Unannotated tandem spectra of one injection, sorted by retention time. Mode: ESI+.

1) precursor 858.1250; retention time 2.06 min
{"msms": [[855.202, 2], [646.007, 2], [645.015, 6], [644.012, 41], [622.026, 4], [239.091, 3], [238.090, 11], [237.085, 100]]}

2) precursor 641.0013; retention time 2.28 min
{"msms": [[603.027, 16], [602.020, 100], [582.008, 19], [540.859, 12], [523.877, 12], [327.222, 17], [288.910, 16]]}

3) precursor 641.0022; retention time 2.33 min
{"msms": [[638.141, 13], [637.549, 13], [602.027, 100], [582.004, 11], [502.851, 13], [455.979, 14], [395.926, 12], [327.212, 30], [327.181, 13], [325.203, 27]]}

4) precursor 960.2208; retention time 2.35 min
{"msms": [[687.626, 3], [645.013, 18], [644.011, 100], [622.030, 4], [480.886, 3], [401.487, 3], [357.193, 15], [343.209, 4], [342.199, 7], [341.199, 30], [340.190, 23], [339.184, 70], [337.161, 3]]}

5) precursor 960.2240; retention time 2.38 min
{"msms": [[645.018, 10], [644.751, 3], [644.009, 100], [622.037, 3], [584.876, 2], [359.029, 2], [358.198, 3], [357.207, 4], [355.177, 4], [342.198, 7], [341.198, 40], [340.189, 7], [339.185, 47], [226.931, 3]]}

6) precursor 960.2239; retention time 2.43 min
{"msms": [[645.015, 20], [644.014, 100], [622.041, 3], [358.197, 4], [357.194, 9], [343.214, 5], [342.208, 5], [341.199, 33], [341.157, 3], [340.189, 7], [339.184, 64], [158.937, 3]]}

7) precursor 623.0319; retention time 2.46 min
{"msms": [[623.032, 100], [558.015, 29], [541.005, 9], [540.004, 82], [478.982, 4], [477.985, 33], [475.990, 18], [457.978, 5], [455.983, 16], [415.966, 11], [413.970, 12], [393.964, 18], [353.947, 4], [351.951, 7], [331.944, 10], [290.915, 4], [289.930, 6], [269.924, 4]]}

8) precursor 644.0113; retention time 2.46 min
{"msms": [[644.009, 100], [622.043, 5], [602.019, 39], [582.004, 9], [540.006, 7], [511.694, 6], [343.214, 5], [328.898, 6]]}

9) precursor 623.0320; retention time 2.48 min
{"msms": [[623.032, 100], [558.014, 28], [541.007, 10], [540.004, 85], [478.982, 4], [477.985, 34], [475.990, 20], [457.980, 7], [455.983, 17], [415.967, 12], [413.971, 14], [395.961, 4], [393.964, 18], [353.946, 4], [351.951, 8], [331.944, 11], [289.931, 5]]}

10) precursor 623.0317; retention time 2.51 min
{"msms": [[623.032, 100], [559.015, 3], [558.015, 29], [541.005, 9], [540.004, 83], [477.985, 33], [475.989, 19], [457.978, 5], [455.982, 16], [415.967, 11], [413.970, 12], [393.964, 18], [351.951, 8], [331.944, 9], [290.916, 4], [289.932, 6], [269.924, 4]]}

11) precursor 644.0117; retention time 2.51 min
{"msms": [[644.014, 100], [639.972, 6], [622.023, 8], [603.025, 8], [602.017, 39], [592.215, 5], [341.193, 6], [327.216, 7], [325.203, 7]]}

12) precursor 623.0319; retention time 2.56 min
{"msms": [[623.032, 100], [559.020, 4], [558.015, 27], [541.006, 10], [540.004, 86], [477.985, 35], [475.989, 19], [457.980, 6], [455.982, 16], [415.966, 11], [413.971, 13], [393.963, 20], [353.947, 4], [351.950, 7], [331.944, 10], [290.915, 4], [289.930, 5], [269.923, 4]]}

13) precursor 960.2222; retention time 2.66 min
{"msms": [[645.019, 23], [644.008, 100], [622.038, 6], [438.874, 5], [357.192, 9], [343.207, 6], [343.174, 4], [342.205, 7], [341.195, 38], [340.189, 16], [339.183, 74], [158.943, 5]]}

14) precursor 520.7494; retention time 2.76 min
{"msms": [[497.198, 7], [447.709, 6], [440.258, 5], [439.206, 5], [426.239, 8], [391.188, 6], [377.669, 5], [377.169, 5], [341.694, 6], [332.681, 6], [331.114, 8], [298.170, 5], [250.127, 6], [243.129, 8], [240.032, 5], [224.082, 5], [212.032, 4], [186.029, 21], [185.036, 6], [184.033, 100], [167.059, 6], [157.074, 6], [150.988, 5], [147.021, 5], [142.064, 13], [120.056, 25], [118.064, 6], [114.065, 12]]}

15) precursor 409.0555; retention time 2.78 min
{"msms": [[409.055, 31], [375.203, 6], [368.898, 5], [349.031, 12], [329.124, 14], [322.939, 5], [269.100, 9], [266.945, 5], [175.052, 6], [164.064, 7], [154.961, 10], [153.069, 8], [149.077, 5], [142.051, 7], [135.057, 5], [132.066, 5], [123.055, 6], [120.951, 6], [117.048, 11], [113.032, 6], [110.040, 11], [109.038, 100], [91.024, 5], [82.981, 9]]}

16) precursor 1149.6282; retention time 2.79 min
{"msms": [[1149.618, 9], [1135.618, 3], [1134.641, 7], [1133.625, 30], [1132.621, 58], [1131.620, 100], [973.522, 7], [972.527, 3], [890.555, 3], [890.513, 4], [889.515, 6], [855.456, 5], [748.415, 6], [712.467, 3], [644.019, 3], [553.309, 3], [548.282, 3], [425.233, 6], [421.191, 18], [420.186, 65], [326.162, 6], [308.152, 6], [261.143, 3], [243.096, 17], [215.101, 18], [150.070, 23], [132.962, 5]]}

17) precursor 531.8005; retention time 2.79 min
{"msms": [[523.299, 12], [522.795, 14], [509.802, 7], [472.281, 8], [458.261, 8], [449.250, 13], [443.262, 7], [369.722, 10], [360.719, 13], [352.181, 9], [335.173, 8], [334.167, 9], [324.886, 7], [311.180, 10], [295.158, 8], [269.132, 7], [256.897, 7], [215.106, 11], [178.065, 12], [168.081, 42], [151.074, 13], [150.068, 100], [141.085, 13], [140.083, 53], [136.951, 8], [120.055, 19], [72.053, 9], [70.032, 26]]}

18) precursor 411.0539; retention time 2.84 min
{"msms": [[411.052, 100], [409.053, 54], [373.948, 5], [331.211, 7], [330.131, 12], [329.126, 41], [302.879, 6], [214.904, 8], [211.095, 7], [181.042, 5], [168.071, 6], [167.091, 6], [155.061, 5], [153.047, 12], [149.074, 6], [143.060, 5], [135.055, 13], [131.060, 6], [131.024, 8], [123.057, 9], [115.030, 5], [111.053, 5], [110.042, 13], [109.039, 72], [107.058, 6], [91.027, 5], [85.035, 7], [81.040, 5]]}

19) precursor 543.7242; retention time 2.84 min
{"msms": [[541.306, 14], [533.720, 7], [470.688, 7], [470.187, 12], [469.186, 12], [442.235, 11], [409.201, 8], [391.191, 10], [375.065, 9], [373.065, 7], [341.690, 18], [285.978, 10], [283.978, 9], [268.116, 17], [259.141, 7], [257.981, 18], [255.982, 19], [243.117, 9], [240.131, 14], [230.989, 11], [229.984, 95], [228.989, 9], [227.986, 100], [167.061, 9], [142.063, 36], [120.056, 26], [114.066, 27], [112.061, 15]]}

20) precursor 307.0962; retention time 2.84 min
{"msms": [[307.099, 5], [305.190, 100], [284.917, 4], [252.934, 5], [202.122, 4], [201.118, 6], [159.097, 7], [154.965, 10], [136.951, 23], [134.921, 4], [131.020, 5], [129.045, 5], [119.061, 4], [106.045, 10], [105.042, 50], [103.025, 6], [95.056, 4]]}

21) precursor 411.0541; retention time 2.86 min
{"msms": [[411.053, 100], [409.054, 62], [331.202, 9], [331.069, 5], [330.127, 6], [329.126, 52], [301.134, 5], [269.101, 8], [248.899, 5], [238.934, 5], [229.100, 9], [180.907, 5], [167.085, 17], [157.044, 5], [154.054, 6], [153.045, 5], [147.057, 6], [142.054, 8], [141.048, 10], [136.952, 9], [135.056, 16], [123.057, 6], [117.045, 7], [113.032, 9], [110.042, 13], [109.038, 74], [105.005, 6], [95.023, 7]]}

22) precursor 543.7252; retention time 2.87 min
{"msms": [[541.308, 14], [469.189, 8], [409.203, 8], [403.059, 8], [391.196, 8], [375.062, 8], [373.068, 12], [342.189, 8], [341.687, 19], [332.688, 10], [285.976, 10], [283.979, 10], [268.115, 22], [257.981, 23], [255.984, 12], [240.133, 17], [230.987, 9], [229.984, 100], [227.986, 83], [225.108, 9], [167.061, 8], [157.087, 8], [149.060, 10], [142.064, 40], [120.056, 42], [114.066, 36], [112.062, 14], [74.028, 13]]}

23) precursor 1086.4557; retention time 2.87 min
{"msms": [[1086.450, 100], [1084.457, 94], [1069.449, 2], [1068.455, 3], [1043.422, 3], [1040.414, 3], [783.288, 2], [644.218, 2], [644.010, 4], [622.022, 2], [566.309, 2], [501.093, 2], [500.096, 15], [499.098, 3], [498.098, 8], [411.058, 3], [409.192, 4], [403.066, 3], [391.189, 3], [375.067, 5], [370.174, 2], [308.143, 2], [283.980, 3], [268.116, 3], [243.124, 3], [229.985, 4], [228.993, 2], [227.988, 4]]}

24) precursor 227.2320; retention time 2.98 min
{"msms": [[227.232, 100], [171.165, 15], [157.146, 18], [130.135, 13], [118.854, 4], [115.101, 5], [105.041, 7], [105.005, 4], [103.024, 3], [102.086, 3], [101.080, 5], [97.940, 3], [84.930, 5]]}

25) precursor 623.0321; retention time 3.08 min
{"msms": [[623.032, 100], [558.016, 26], [541.007, 10], [540.004, 86], [477.986, 31], [475.990, 17], [457.979, 6], [455.983, 17], [415.967, 11], [413.971, 13], [393.963, 20], [351.952, 7], [331.944, 9], [289.930, 5]]}

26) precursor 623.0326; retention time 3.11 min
{"msms": [[623.032, 100], [558.015, 29], [541.007, 10], [540.004, 86], [477.986, 32], [475.990, 19], [457.977, 5], [455.983, 17], [415.966, 11], [413.969, 12], [395.961, 4], [393.963, 18], [353.948, 4], [351.950, 7], [331.944, 9], [289.931, 6]]}

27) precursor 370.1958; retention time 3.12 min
{"msms": [[353.949, 5], [337.994, 4], [312.120, 5], [311.123, 34], [297.979, 4], [290.976, 4], [284.996, 4], [243.925, 4], [223.101, 8], [197.064, 7], [192.899, 4], [175.094, 4], [155.013, 56], [148.075, 100], [143.011, 8], [141.052, 4], [141.012, 4], [136.948, 8], [121.078, 4], [120.953, 8], [113.016, 4], [107.059, 4], [102.063, 9], [100.945, 5]]}

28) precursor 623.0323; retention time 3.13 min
{"msms": [[623.032, 100], [558.015, 29], [541.006, 9], [540.004, 85], [477.986, 31], [475.990, 19], [457.980, 5], [455.982, 16], [415.966, 11], [413.970, 12], [395.959, 4], [393.964, 17], [353.947, 4], [351.950, 6], [331.944, 10], [291.928, 4], [289.931, 6]]}

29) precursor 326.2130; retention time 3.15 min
{"msms": [[326.215, 4], [280.925, 5], [259.139, 4], [258.143, 20], [257.140, 16], [256.131, 7], [242.114, 9], [222.166, 4], [203.081, 7], [202.078, 100], [201.072, 5], [200.091, 4], [190.073, 7], [189.071, 30], [188.899, 7], [185.055, 4], [171.059, 18], [161.059, 10], [160.902, 4], [160.055, 15], [152.919, 4], [148.990, 4], [146.036, 5], [139.092, 5], [133.040, 4], [130.978, 5], [130.038, 6], [84.931, 5]]}

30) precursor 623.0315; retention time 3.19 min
{"msms": [[623.032, 100], [558.015, 25], [541.007, 10], [540.005, 83], [478.982, 4], [477.985, 32], [475.990, 18], [457.978, 6], [455.983, 16], [415.967, 10], [413.970, 11], [393.964, 18], [373.954, 4], [351.953, 6], [331.944, 10], [291.927, 4], [289.931, 5]]}

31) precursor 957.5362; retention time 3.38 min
{"msms": [[941.535, 3], [940.525, 13], [939.523, 22], [770.412, 7], [731.398, 7], [644.012, 10], [470.244, 4], [469.240, 8], [437.236, 13], [420.185, 4], [419.218, 3], [388.207, 6], [387.204, 22], [386.201, 100], [341.199, 3], [339.183, 6], [295.155, 7], [292.154, 5], [274.129, 4], [271.153, 3], [268.116, 9], [264.156, 3], [243.098, 3], [210.116, 3], [209.111, 37], [181.114, 18], [170.098, 3], [150.069, 26]]}

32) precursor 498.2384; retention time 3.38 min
{"msms": [[498.239, 100], [496.382, 6], [496.280, 5], [495.372, 12], [489.728, 7], [489.231, 11], [480.228, 5], [467.220, 6], [449.168, 12], [439.699, 12], [417.691, 14], [366.128, 6], [360.163, 5], [340.145, 5], [337.653, 6], [337.153, 8], [335.665, 6], [294.120, 8], [286.104, 8], [279.116, 5], [275.133, 10], [274.132, 25], [272.103, 9], [230.139, 9], [170.099, 5], [168.081, 5], [151.072, 13], [150.069, 61]]}

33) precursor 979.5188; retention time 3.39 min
{"msms": [[979.518, 100], [961.500, 7], [622.044, 8], [498.203, 4], [489.225, 6], [420.184, 9], [359.210, 7], [357.194, 16], [355.183, 11]]}

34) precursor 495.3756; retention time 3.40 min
{"msms": [[495.376, 100], [479.367, 4], [478.368, 18], [477.363, 42], [419.290, 7], [418.290, 33], [400.274, 5], [326.166, 2], [285.208, 4], [274.131, 4], [257.211, 3], [243.194, 5], [176.135, 3], [175.125, 6], [173.111, 3], [159.061, 2], [158.059, 26], [150.068, 6], [133.076, 4], [131.064, 5], [119.060, 4], [117.048, 4], [116.045, 29], [112.050, 6], [107.058, 4], [105.043, 3], [88.048, 3], [70.033, 6]]}

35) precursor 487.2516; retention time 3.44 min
{"msms": [[437.236, 10], [419.223, 13], [385.209, 10], [384.711, 11], [375.707, 10], [370.713, 9], [326.141, 6], [321.147, 7], [298.144, 17], [295.154, 18], [271.153, 7], [269.119, 7], [268.116, 50], [250.104, 11], [243.098, 13], [224.086, 11], [220.117, 6], [215.101, 25], [187.104, 8], [171.080, 10], [170.096, 42], [170.076, 64], [167.061, 12], [158.076, 7], [151.072, 15], [150.069, 100], [142.100, 27], [120.056, 11]]}

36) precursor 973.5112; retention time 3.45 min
{"msms": [[973.508, 13], [816.436, 3], [805.400, 3], [804.400, 6], [731.400, 4], [503.226, 9], [438.236, 3], [437.233, 15], [422.191, 4], [421.239, 8], [421.189, 28], [420.186, 100], [419.222, 5], [326.140, 5], [309.149, 3], [308.150, 15], [298.144, 4], [295.154, 11], [271.151, 5], [268.116, 12], [244.101, 9], [243.098, 53], [216.104, 4], [215.101, 22], [187.104, 8], [151.072, 3], [150.069, 27], [120.055, 9]]}

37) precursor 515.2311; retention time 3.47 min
{"msms": [[515.231, 100], [513.259, 6], [506.726, 11], [506.224, 16], [505.204, 9], [493.720, 7], [493.217, 10], [484.212, 6], [465.696, 5], [457.191, 7], [456.689, 14], [449.166, 7], [434.681, 6], [377.151, 7], [368.146, 7], [354.150, 8], [332.137, 6], [309.122, 12], [308.117, 50], [294.116, 5], [281.111, 6], [215.101, 7], [184.033, 13], [170.077, 8], [151.070, 8], [150.069, 88], [142.064, 9], [120.056, 5]]}

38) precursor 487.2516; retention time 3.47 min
{"msms": [[437.234, 7], [419.225, 10], [385.204, 7], [384.709, 12], [375.706, 9], [336.180, 6], [326.143, 7], [321.140, 6], [298.143, 13], [295.155, 14], [269.119, 11], [268.117, 42], [253.142, 7], [250.105, 7], [243.097, 12], [224.086, 12], [215.101, 25], [187.104, 11], [185.079, 7], [171.079, 10], [170.095, 34], [170.077, 65], [167.061, 16], [158.076, 6], [151.073, 10], [150.069, 100], [142.099, 23], [120.057, 11]]}

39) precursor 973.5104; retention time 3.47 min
{"msms": [[973.507, 18], [957.531, 6], [804.408, 10], [731.399, 9], [504.231, 7], [503.224, 16], [437.231, 10], [421.239, 11], [421.189, 35], [420.186, 100], [387.204, 8], [386.199, 13], [326.144, 13], [308.150, 14], [308.114, 6], [295.153, 17], [271.156, 7], [268.114, 18], [244.101, 8], [243.098, 64], [216.104, 7], [215.101, 28], [187.106, 16], [167.061, 6], [158.074, 6], [151.073, 8], [150.069, 38], [120.054, 6]]}

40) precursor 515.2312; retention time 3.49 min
{"msms": [[515.231, 96], [513.263, 88], [506.730, 17], [506.225, 16], [505.208, 7], [504.757, 11], [504.257, 16], [493.728, 6], [493.224, 7], [491.252, 8], [482.240, 8], [456.689, 6], [449.167, 6], [448.185, 7], [435.175, 8], [377.146, 7], [368.145, 6], [365.142, 8], [354.147, 10], [318.148, 7], [309.141, 6], [308.117, 38], [287.132, 7], [274.131, 38], [185.072, 6], [170.098, 8], [151.072, 11], [150.070, 100]]}

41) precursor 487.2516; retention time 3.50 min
{"msms": [[485.108, 6], [438.211, 9], [419.219, 7], [384.710, 9], [335.672, 7], [298.144, 10], [295.154, 12], [280.157, 6], [268.118, 38], [252.152, 7], [243.099, 7], [224.088, 10], [215.102, 16], [181.113, 6], [179.061, 8], [173.072, 8], [171.081, 6], [170.097, 17], [170.076, 47], [168.080, 6], [167.063, 8], [151.070, 13], [150.069, 100], [146.072, 7], [142.099, 22], [140.084, 13], [120.057, 6], [99.053, 9]]}

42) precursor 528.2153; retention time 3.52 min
{"msms": [[512.284, 21], [468.258, 20], [410.234, 13], [385.719, 20], [377.214, 19], [376.713, 51], [375.065, 18], [373.068, 17], [366.205, 15], [328.193, 23], [326.161, 32], [308.149, 50], [298.165, 29], [254.135, 20], [243.099, 19], [229.984, 96], [227.986, 87], [226.139, 28], [225.108, 11], [215.101, 54], [187.104, 12], [185.073, 24], [171.080, 11], [170.076, 100], [167.061, 14], [142.063, 93], [120.056, 19], [114.065, 54]]}

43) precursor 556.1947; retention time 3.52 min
{"msms": [[556.194, 100], [547.693, 7], [547.190, 13], [546.692, 6], [546.191, 12], [545.237, 16], [534.683, 8], [534.179, 11], [533.681, 6], [533.182, 13], [525.177, 7], [524.177, 8], [507.221, 11], [497.652, 6], [389.032, 5], [388.030, 24], [386.032, 24], [378.160, 12], [369.155, 9], [355.156, 12], [347.142, 6], [333.143, 8], [304.132, 6], [295.125, 7], [282.120, 7], [273.110, 6], [229.984, 40], [227.986, 46]]}

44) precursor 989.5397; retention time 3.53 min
{"msms": [[989.540, 100], [974.514, 4], [973.513, 11], [971.530, 3], [804.398, 5], [731.395, 3], [537.263, 3], [503.230, 8], [467.284, 2], [438.241, 2], [437.234, 8], [421.190, 11], [420.186, 54], [387.205, 4], [386.200, 12], [354.197, 5], [336.184, 4], [326.141, 4], [298.144, 3], [295.154, 6], [271.153, 5], [268.116, 6], [244.103, 4], [243.098, 28], [215.101, 8], [187.104, 3], [150.069, 15], [120.054, 3]]}

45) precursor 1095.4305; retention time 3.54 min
{"msms": [[1095.429, 100], [1093.430, 93], [1092.414, 1], [1082.625, 2], [1077.439, 2], [1076.427, 1], [1075.410, 2], [1051.403, 4], [1050.404, 3], [1049.404, 3], [874.491, 2], [697.410, 1], [580.333, 7], [556.696, 2], [556.195, 3], [555.694, 2], [467.246, 4], [387.205, 3], [386.200, 24], [384.206, 1], [308.149, 13], [295.155, 2], [215.125, 2], [209.112, 2], [150.069, 9], [142.064, 2]]}

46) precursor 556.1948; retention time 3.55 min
{"msms": [[556.196, 100], [547.695, 11], [547.187, 21], [546.689, 9], [546.189, 17], [545.237, 21], [534.682, 8], [534.178, 15], [533.184, 12], [525.178, 8], [524.177, 14], [507.221, 13], [497.651, 8], [496.656, 7], [388.031, 28], [387.035, 7], [386.032, 33], [382.659, 9], [378.160, 13], [369.153, 11], [355.155, 16], [333.144, 13], [304.129, 7], [230.988, 7], [229.984, 54], [227.986, 54], [150.070, 14], [140.083, 8]]}

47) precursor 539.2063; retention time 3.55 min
{"msms": [[536.755, 14], [536.259, 15], [512.286, 27], [468.256, 15], [439.259, 11], [385.719, 19], [377.214, 19], [376.711, 41], [375.069, 14], [373.068, 15], [372.216, 15], [328.192, 22], [326.157, 13], [308.149, 50], [308.120, 17], [298.163, 29], [243.100, 17], [229.985, 92], [227.986, 74], [226.138, 15], [215.101, 60], [185.073, 15], [170.077, 74], [167.060, 18], [150.069, 66], [142.063, 100], [120.055, 21], [114.065, 43]]}

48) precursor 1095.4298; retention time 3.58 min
{"msms": [[1095.427, 100], [1093.431, 82], [1079.591, 2], [1078.584, 5], [1077.413, 2], [1052.408, 2], [1051.392, 4], [1049.408, 3], [976.341, 2], [952.346, 1], [768.276, 1], [606.817, 1], [580.329, 2], [548.692, 1], [498.120, 2], [469.243, 1], [417.212, 1], [411.224, 2], [410.212, 2], [387.207, 1], [386.202, 16], [334.170, 1], [308.150, 6], [223.130, 1], [209.115, 1], [167.064, 1], [150.069, 5], [140.088, 1]]}

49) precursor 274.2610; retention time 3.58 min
{"msms": [[274.262, 100], [257.249, 3], [256.249, 22], [230.236, 3], [212.222, 4], [204.913, 2], [170.938, 2], [158.906, 4], [154.962, 2], [152.868, 2], [136.949, 2], [135.984, 2], [106.061, 5], [102.062, 3], [99.959, 4], [88.047, 5], [84.932, 3], [58.925, 2]]}

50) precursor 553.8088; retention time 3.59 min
{"msms": [[545.237, 15], [534.181, 14], [497.652, 13], [451.769, 14], [451.269, 20], [409.204, 13], [408.208, 14], [391.190, 13], [388.031, 13], [386.029, 27], [378.160, 15], [369.152, 13], [334.166, 29], [324.146, 16], [306.136, 42], [229.985, 38], [227.985, 53], [223.090, 12], [209.113, 12], [197.111, 11], [181.115, 31], [168.082, 38], [150.069, 100], [140.084, 38], [140.047, 40], [136.089, 28], [114.067, 14], [112.049, 29]]}

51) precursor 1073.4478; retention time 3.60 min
{"msms": [[1071.547, 23], [1056.431, 10], [1055.444, 20], [1054.439, 9], [1053.439, 24], [914.351, 21], [912.358, 20], [813.312, 12], [811.304, 11], [793.296, 10], [611.188, 9], [501.104, 18], [500.098, 77], [499.102, 25], [498.101, 69], [440.251, 25], [439.249, 88], [375.064, 11], [327.162, 13], [326.161, 100], [309.153, 15], [308.150, 85], [244.099, 10], [243.098, 61], [229.984, 14], [227.986, 17], [215.102, 17], [142.064, 10]]}

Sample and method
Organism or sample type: Cyanobacteria
MS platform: maXis
Study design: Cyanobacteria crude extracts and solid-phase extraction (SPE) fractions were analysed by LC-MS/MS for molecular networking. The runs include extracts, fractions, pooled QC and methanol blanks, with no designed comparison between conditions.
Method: C18 reversed phase, ESI, maXis Q-TOF
Dataset: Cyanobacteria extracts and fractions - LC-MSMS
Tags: Cyanobacteria
